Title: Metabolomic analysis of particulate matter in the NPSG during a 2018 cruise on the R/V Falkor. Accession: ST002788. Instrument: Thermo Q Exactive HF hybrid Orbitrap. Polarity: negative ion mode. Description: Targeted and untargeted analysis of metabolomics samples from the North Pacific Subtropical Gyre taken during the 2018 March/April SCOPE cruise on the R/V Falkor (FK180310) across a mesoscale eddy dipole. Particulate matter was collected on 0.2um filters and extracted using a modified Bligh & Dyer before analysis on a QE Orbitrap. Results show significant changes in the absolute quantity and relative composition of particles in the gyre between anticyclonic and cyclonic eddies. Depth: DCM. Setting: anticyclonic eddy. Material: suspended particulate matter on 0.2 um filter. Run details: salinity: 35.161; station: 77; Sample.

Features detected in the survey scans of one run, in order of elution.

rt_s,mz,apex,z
1155,172.062,3.3e5,-
1155,138.030,3.2e5,-
1155,190.073,3.1e5,-
1155,152.046,3.1e5,-
1155,146.035,3.0e5,-
1155,140.046,2.8e5,-
1155,173.083,2.8e5,-
1155,135.030,2.5e5,-
1155,146.071,2.5e5,-
1155,178.062,2.4e5,-
1155,120.019,2.4e5,-
1155,135.055,2.3e5,-
1155,96.056,2.1e5,-
1155,134.071,2.0e5,-
1155,201.077,2.0e5,-
1155,94.029,2.0e5,-
1155,127.050,1.9e5,-
1155,135.067,1.9e5,-
1155,112.039,1.8e5,-
1155,151.062,1.6e5,-
1155,176.046,1.6e5,-
1155,158.046,1.4e5,-
1155,179.057,1.3e5,-
1155,164.082,1.3e5,-
1155,200.094,1.2e5,-
1155,156.056,1.1e5,-
1155,322.919,9.5e4,-
1156,61.027,2.6e5,-
1156,60.957,2.1e5,-
1156,191.093,1.1e5,-
1157,137.940,1.9e5,-
1158,128.034,1.3e5,-
1160,135.944,4.0e5,-
1160,277.129,1.3e5,-
1160,213.073,8.5e4,-
1160,136.076,7.3e4,-
1161,61.001,5.0e5,-
1161,67.029,2.4e5,-
1161,215.092,1.5e5,-
1161,158.008,1.3e5,-
1161,104.985,1.0e5,-
1162,60.974,1.6e5,-
1162,134.960,1.2e5,-
1162,259.119,1.2e5,-
1162,280.906,1.1e5,-
1163,174.078,7.1e4,-
1164,60.869,6.3e5,-
1164,61.036,1.8e5,-
1165,66.009,7.1e5,-
1165,177.077,3.2e5,-
1165,133.040,2.8e5,-
1165,144.056,2.7e5,-
1165,116.024,2.4e5,-
1165,157.015,2.1e5,-
1165,108.056,1.8e5,-
1165,84.008,1.8e5,-
1165,183.067,1.7e5,-
1165,84.019,1.5e5,-
1165,108.038,1.3e5,-
1165,100.003,1.2e5,-
1165,83.993,1.0e5,-
1166,171.102,1.2e5,-
1166,284.268,1.1e5,-
1166,174.974,1.1e5,-
1166,160.978,9.2e4,-
1167,174.066,1.3e5,-
1167,129.018,8.8e4,-
1167,160.051,3.0e5,-
1167,225.089,1.2e5,-
1168,184.937,1.7e5,-
1168,346.872,1.2e5,-
1168,187.097,9.4e4,-
1169,198.956,1.6e5,-
1169,105.959,1.4e5,-
1169,256.947,1.3e5,-
1169,272.925,9.6e4,-
1170,249.970,1.6e5,-
1172,113.060,8.3e4,-
1173,92.959,1.6e5,-
1173,226.054,1.3e5,-
1174,61.004,1.6e5,-
1174,117.055,1.1e5,-
1174,213.073,8.2e4,-
1175,117.003,1.8e5,-
1175,63.999,1.3e5,-
1176,116.927,9.4e4,-
1177,160.979,1.2e5,-
1177,125.899,9.7e4,-
1178,60.869,5.8e5,-
1178,227.306,2.0e5,-
1178,192.972,1.4e5,-
1178,171.138,1.2e5,-
1178,135.982,8.5e4,-
1179,182.955,1.2e5,-
1180,157.086,1.3e5,-
1180,228.089,1.1e5,-
1180,87.019,9.5e4,-
1181,339.904,1.7e5,-
1181,203.057,1.1e5,-
1181,213.089,9.3e4,-
1181,142.040,8.7e4,-
1181,272.925,8.4e4,-
1182,139.050,1.7e5,-
1182,94.963,1.7e5,-
1182,129.018,9.7e4,-
1183,102.988,5.0e5,-
1183,174.067,1.3e5,-
1184,94.992,1.8e5,-
1184,156.056,9.1e4,-
1185,158.046,1.4e5,-
1185,193.073,1.4e5,-
1185,160.979,1.3e5,-
1185,176.046,1.2e5,-
1185,164.082,1.1e5,-
1185,155.071,9.9e4,-
1185,136.076,8.1e4,-
1186,187.062,3.3e5,-
1186,133.040,2.8e5,-
1186,191.057,1.4e5,-
1186,191.093,1.1e5,-
1187,69.008,2.8e5,-
1187,179.057,1.1e5,-
1188,63.999,1.3e5,-
1188,61.010,1.3e5,-
1189,128.034,1.3e5,-
1189,166.054,1.0e5,-
1189,100.003,9.1e4,-
1189,113.060,7.5e4,-
1189,188.954,1.8e5,-
1189,72.992,1.4e5,-
1189,256.911,1.2e5,-
1189,116.927,9.7e4,-
1190,95.979,1.2e5,-
1190,187.097,8.8e4,-
1191,61.027,3.0e5,-
1192,214.933,1.4e5,-
1192,228.089,7.9e4,-
1194,60.869,6.1e5,-
1194,176.046,1.3e5,-
1194,125.899,9.3e4,-
1194,200.094,8.6e4,-
1194,184.007,7.4e4,-
1195,172.976,4.4e5,-
1195,173.977,1.4e5,-
1195,174.974,1.4e5,-
1195,174.067,1.2e5,-
1195,87.019,7.4e4,-
1196,202.073,2.5e5,-
1196,133.059,1.6e5,-
1196,150.961,1.5e5,-
1196,117.055,1.2e5,-
1196,203.093,1.2e5,-
1198,118.941,1.3e5,-
1198,284.268,1.2e5,-
1199,238.949,4.1e5,-
1199,114.985,3.8e5,-
1199,280.906,2.1e5,-
1199,158.975,1.7e5,-
1199,60.974,1.6e5,-
1199,142.980,1.5e5,-
1199,203.057,9.1e4,-
1199,61.001,6.7e5,-
1199,61.009,1.7e5,-
1200,93.008,3.5e5,-
1200,96.056,1.6e5,-
1201,65.997,6.7e5,-
1201,95.024,5.8e5,-
1201,110.035,5.2e5,-
1201,108.019,4.7e5,-
1201,149.046,3.7e5,-
1201,150.030,2.8e5,-
1201,164.046,2.6e5,-
1201,304.921,2.2e5,-
1201,67.029,1.7e5,-
1201,94.913,1.6e5,-
1201,191.057,1.4e5,-
1201,134.071,1.4e5,-
1201,92.032,1.3e5,-
1201,96.911,1.2e5,-
1201,164.082,1.2e5,-
1201,110.024,1.2e5,-
1201,248.934,1.1e5,-
1202,97.040,3.0e5,-
1202,249.970,1.0e5,-
1202,103.039,9.6e4,-
1203,215.093,1.3e5,-
1204,244.906,1.6e5,-
1205,196.935,4.2e5,-
1205,300.894,1.9e5,-
1205,277.130,1.2e5,-
1205,140.933,1.1e5,-
1206,182.955,7.1e5,-
1206,259.920,3.0e5,-
1206,206.937,2.8e5,-
1206,386.863,1.8e5,-
1207,248.927,6.1e5,-
1207,484.835,4.1e5,-
1207,313.903,4.1e5,-
1207,239.930,2.1e5,-
1207,247.912,1.8e5,-
1207,157.086,9.9e4,-
1208,345.888,3.2e5,-
1208,74.961,2.8e5,-
1208,431.855,1.4e5,-
1208,228.089,1.1e5,-
1208,247.931,6.1e5,-
1208,292.906,3.8e5,-
1208,208.953,3.2e5,-
1208,120.019,2.1e5,-
1208,365.884,2.0e5,-
1208,84.019,1.6e5,-
1208,199.062,1.0e5,-
1208,116.933,1.0e5,-
1209,80.964,3.9e5,-
1209,287.924,3.1e5,-
1209,288.887,2.7e5,-
1209,525.833,2.3e5,-
1209,333.880,2.1e5,-
1209,105.935,8.2e4,-
1210,180.926,6.0e5,-
1211,61.027,3.1e5,-
1211,111.019,2.9e5,-
1211,60.979,2.5e5,-
1211,182.923,2.0e5,-
1211,643.793,1.3e5,-
1211,183.067,9.2e4,-
1212,61.017,6.2e5,-
1212,220.950,2.5e5,-
1212,325.891,2.3e5,-
1212,323.899,2.1e5,-
1212,94.029,1.7e5,-
1212,179.057,1.4e5,-
1213,61.017,4.7e5,-
1213,246.898,4.3e5,-
1213,314.918,3.2e5,-
1213,123.019,2.4e5,-
1213,67.029,1.8e5,-
1213,459.841,1.6e5,-
1213,61.009,1.5e5,-
1213,127.050,1.1e5,-
1214,537.823,2.7e5,-
1214,220.918,1.8e5,-
1216,251.421,3.5e5,-
1216,398.870,3.5e5,-
1216,133.040,3.2e5,-
1216,239.930,2.9e5,-
1216,116.024,2.8e5,-
1216,392.855,2.6e5,-
1216,473.859,2.2e5,-
1216,380.872,1.7e5,-
1216,165.077,1.5e5,-
1217,354.860,1.4e5,-
1218,284.906,3.8e5,-
1218,842.724,1.4e5,-
1218,458.859,6.3e5,1
1218,485.838,2.3e5,-
1218,238.913,2.1e5,-
1220,352.863,3.7e5,-
1220,353.896,3.0e5,-
1220,451.852,2.3e5,-
1220,135.944,1.5e5,-
1220,591.804,1.4e5,-
1221,258.909,3.4e5,-
1221,251.919,2.7e5,-
1221,248.945,2.1e5,-
1221,431.855,1.8e5,-
1222,434.844,4.9e5,-
1223,304.404,6.2e5,-
1223,61.036,2.5e5,-
1223,274.926,1.8e5,-
1223,96.959,1.5e5,-
1224,337.390,6.8e5,-
1224,284.408,3.5e5,-
1224,172.062,1.5e5,-
1225,311.892,6.8e5,-
1225,500.816,3.4e5,-
1225,630.795,2.8e5,-
1225,365.885,2.3e5,-
1226,454.352,3.1e5,-
1226,102.989,1.9e5,-
1226,71.982,1.7e5,-
1226,61.037,1.5e5,-
1226,72.008,1.4e5,-
1227,410.867,6.8e5,-
1227,61.017,4.5e5,-
1227,354.892,3.6e5,-
1227,569.814,3.6e5,-
1227,323.899,3.4e5,-
1227,237.932,2.1e5,-
1227,288.920,3.4e5,-
1227,380.890,2.3e5,-
1227,81.014,2.0e5,-
1227,220.918,1.9e5,-
1228,110.043,1.4e5,-
1229,443.354,4.8e5,-
1229,286.891,4.4e5,-
1229,423.865,2.0e5,-
1230,199.170,1.7e5,-
1231,225.968,2.0e5,-
1231,146.979,1.3e5,-
1232,390.372,6.4e5,-
1232,227.305,3.0e5,-
1232,641.824,2.2e5,-
1232,99.044,2.0e5,-
1232,127.039,1.4e5,-
1233,60.947,3.1e5,-
1233,398.870,2.5e5,-
1233,529.830,1.9e5,-
1233,60.979,1.5e5,-
1233,67.029,1.4e5,-
1234,128.979,6.1e5,-
1234,842.724,3.2e5,-
1234,69.008,2.4e5,-
1234,61.009,2.0e5,-
1234,458.829,1.9e5,-
1234,451.852,1.8e5,-
1234,420.879,1.7e5,-
1234,157.015,1.5e5,-
1234,127.050,1.3e5,-
1235,496.337,6.6e5,-
1235,580.815,2.5e5,-
1235,363.895,1.5e5,-
1235,135.944,1.1e5,-
1235,376.882,4.2e5,-
1235,705.797,3.5e5,-
1236,769.770,2.6e5,-
1236,177.946,2.5e5,-
1236,454.853,2.5e5,-
1236,143.107,2.3e5,-
1237,516.332,5.3e5,-
1237,390.870,5.2e5,-
1238,65.997,7.0e5,-
1238,133.051,6.2e5,-
1238,90.009,6.1e5,-
1238,162.066,5.7e5,-
1238,147.067,5.3e5,-
1238,93.008,4.7e5,-
1238,119.024,3.8e5,-
1238,96.008,2.9e5,-
1238,216.089,2.6e5,-
1238,164.046,2.4e5,-
1238,146.071,2.2e5,-
1238,138.030,2.2e5,-
1238,201.078,2.1e5,-
1238,693.764,2.0e5,-
1238,121.028,1.9e5,-
1238,135.055,1.8e5,-
1239,175.062,6.8e5,-
1239,107.024,6.7e5,-
1239,157.051,6.6e5,-
1239,86.024,6.3e5,-
1239,110.035,5.7e5,-
1239,108.019,5.0e5,-
1239,123.055,4.7e5,-
1239,138.066,4.0e5,-
1239,99.019,3.9e5,-
1239,189.078,3.7e5,-
1239,160.051,3.2e5,-
1239,111.019,3.0e5,-
1239,227.308,2.8e5,-
1239,146.035,2.7e5,-
1239,94.029,1.5e5,-
1240,150.030,2.3e5,-
1240,238.913,2.2e5,-
1240,199.955,1.9e5,-
1240,71.982,1.9e5,-
1240,293.920,1.3e5,-
1241,87.044,2.3e5,-
1241,185.971,2.2e5,-
1241,622.296,2.2e5,2
1241,699.773,2.1e5,-
1241,164.977,1.7e5,-
1241,187.955,1.5e5,-
1242,337.888,5.9e5,-
1242,580.815,2.3e5,-
1242,89.023,2.1e5,-
1242,75.993,1.7e5,-
1242,379.875,1.5e5,-
1243,463.351,6.7e5,-
1243,273.925,2.4e5,-
1243,780.745,4.5e5,-
1243,123.970,4.1e5,-
1243,251.919,2.6e5,-
1243,822.754,2.6e5,-
1243,504.858,2.1e5,-
1243,363.895,2.0e5,-
1243,78.918,1.9e5,-
1244,157.051,4.5e5,-
1244,767.415,3.3e5,-
1244,689.440,2.6e5,-
1244,527.832,1.9e5,-
1244,545.817,1.9e5,-
1245,130.040,6.7e5,-
1245,549.819,4.7e5,-
1245,120.019,2.3e5,-
1245,67.029,2.2e5,-
1245,237.932,2.2e5,-
1245,114.985,2.0e5,-
1245,96.959,1.9e5,-
1246,60.869,5.4e5,-
